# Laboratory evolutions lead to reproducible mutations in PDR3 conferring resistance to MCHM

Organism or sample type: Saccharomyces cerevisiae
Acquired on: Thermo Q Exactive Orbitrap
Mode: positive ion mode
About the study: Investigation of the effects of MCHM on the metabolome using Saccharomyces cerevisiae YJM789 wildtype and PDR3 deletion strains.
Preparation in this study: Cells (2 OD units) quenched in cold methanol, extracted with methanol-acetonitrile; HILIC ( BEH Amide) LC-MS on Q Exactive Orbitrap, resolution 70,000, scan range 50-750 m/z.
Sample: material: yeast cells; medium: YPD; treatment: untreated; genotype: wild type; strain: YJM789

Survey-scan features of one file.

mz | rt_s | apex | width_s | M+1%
626.315 | 132 | 5.6e5 | 4 | -
507.219 | 132 | 4.6e5 | 5 | -
588.263 | 132 | 4.5e5 | 5 | -
233.107 | 132 | 3.1e5 | 4 | -
744.354 | 132 | 3.0e5 | 3 | -
295.114 | 132 | 2.1e5 | 10 | -
489.231 | 132 | 1.1e5 | 3 | -
212.150 | 132 | 1.0e5 | 24 | -
526.263 | 133 | 1.7e6 | 3 | 23
629.290 | 133 | 1.3e6 | 3 | 27
429.210 | 133 | 8.6e5 | 4 | -
486.231 | 133 | 8.2e5 | 4 | 22
315.148 | 133 | 7.9e5 | 3 | -
319.162 | 133 | 6.7e5 | 3 | -
264.119 | 133 | 4.0e5 | 5 | -
613.153 | 133 | 3.8e5 | 3 | -
650.279 | 133 | 3.4e5 | 3 | -
729.342 | 133 | 3.2e5 | 3 | -
152.057 | 133 | 2.8e5 | 6 | -
504.745 | 133 | 1.6e5 | 3 | -
471.220 | 133 | 1.5e5 | 7 | -
173.056 | 134 | 1.3e6 | 3 | -
299.082 | 134 | 1.1e6 | 3 | 19
504.262 | 134 | 9.8e5 | 3 | 51
519.205 | 134 | 9.6e5 | 4 | 21
378.182 | 134 | 7.8e5 | 3 | -
535.237 | 134 | 7.8e5 | 3 | -
473.236 | 134 | 7.5e5 | 3 | -
336.141 | 134 | 4.6e5 | 3 | -
713.347 | 134 | 4.4e5 | 4 | -
374.167 | 134 | 2.5e5 | 3 | -
515.252 | 134 | 2.2e5 | 3 | -
560.294 | 134 | 1.8e5 | 3 | -
548.403 | 134 | 9.2e4 | 20 | -
109.524 | 134 | 9.0e4 | 4 | -
279.159 | 134 | 8.6e4 | 10 | -
186.981 | 134 | 8.0e4 | 8 | -
189.087 | 135 | 1.3e6 | 3 | -
332.157 | 135 | 9.7e5 | 3 | -
339.128 | 135 | 6.4e5 | 3 | -
456.209 | 135 | 4.2e5 | 3 | -
485.359 | 135 | 2.2e5 | 5 | -
612.299 | 135 | 1.7e5 | 4 | -
296.098 | 135 | 1.6e5 | 15 | -
684.331 | 135 | 1.1e5 | 5 | -
284.331 | 135 | 6.4e4 | 5 | -
558.253 | 135 | 1.9e6 | 3 | 28
542.258 | 135 | 1.5e6 | 3 | 20
578.261 | 135 | 1.5e6 | 3 | -
367.136 | 135 | 1.1e6 | 3 | 12
492.194 | 135 | 7.6e5 | 3 | -
305.146 | 135 | 6.1e5 | 4 | -
608.779 | 135 | 4.9e5 | 3 | -
594.289 | 135 | 4.6e5 | 4 | -
618.273 | 135 | 3.9e5 | 3 | -
697.315 | 135 | 3.7e5 | 3 | -
272.124 | 135 | 3.6e5 | 3 | -
335.064 | 135 | 2.9e5 | 11 | -
260.124 | 135 | 2.8e5 | 3 | -
565.223 | 135 | 2.5e5 | 3 | -
490.215 | 135 | 2.4e5 | 3 | -
279.630 | 135 | 2.3e5 | 3 | -
309.130 | 135 | 1.5e5 | 5 | -
402.199 | 136 | 1.4e6 | 3 | -
388.183 | 136 | 1.4e6 | 4 | 15
258.156 | 136 | 1.3e6 | 6 | -
261.120 | 136 | 1.3e6 | 4 | -
532.773 | 136 | 9.6e5 | 4 | 56
278.099 | 136 | 8.0e5 | 4 | -
345.221 | 136 | 4.4e5 | 3 | -
503.210 | 136 | 4.1e5 | 5 | -
458.188 | 136 | 3.1e5 | 4 | -
349.136 | 136 | 3.0e5 | 6 | -
410.165 | 136 | 2.6e5 | 2 | -
454.278 | 136 | 1.6e5 | 5 | -
129.582 | 136 | 1.3e5 | 5 | -
329.219 | 136 | 9.7e4 | 3 | -
392.264 | 136 | 8.7e4 | 8 | -
432.238 | 136 | 8.1e4 | 10 | -
268.103 | 137 | 5.1e5 | 4 | -
588.805 | 137 | 4.9e5 | 3 | 69
259.129 | 137 | 4.6e5 | 5 | -
277.140 | 137 | 4.6e5 | 6 | -
348.071 | 137 | 4.4e5 | 20 | -
486.727 | 137 | 4.3e5 | 3 | -
600.262 | 137 | 3.3e5 | 5 | -
459.220 | 137 | 3.0e5 | 4 | -
559.287 | 137 | 3.0e5 | 3 | -
415.194 | 137 | 2.6e5 | 4 | -
671.300 | 137 | 2.4e5 | 3 | -
434.152 | 137 | 2.1e5 | 6 | -
503.248 | 137 | 1.5e5 | 4 | -
189.980 | 137 | 1.4e5 | 28 | -
364.066 | 137 | 1.2e5 | 18 | -
61.034 | 137 | 1.1e5 | 27 | -
403.232 | 137 | 8.5e4 | 7 | -
415.212 | 137 | 7.6e4 | 9 | -
220.093 | 138 | 1.8e6 | 3 | -
669.321 | 138 | 9.8e5 | 3 | 31
521.221 | 138 | 8.1e5 | 4 | -
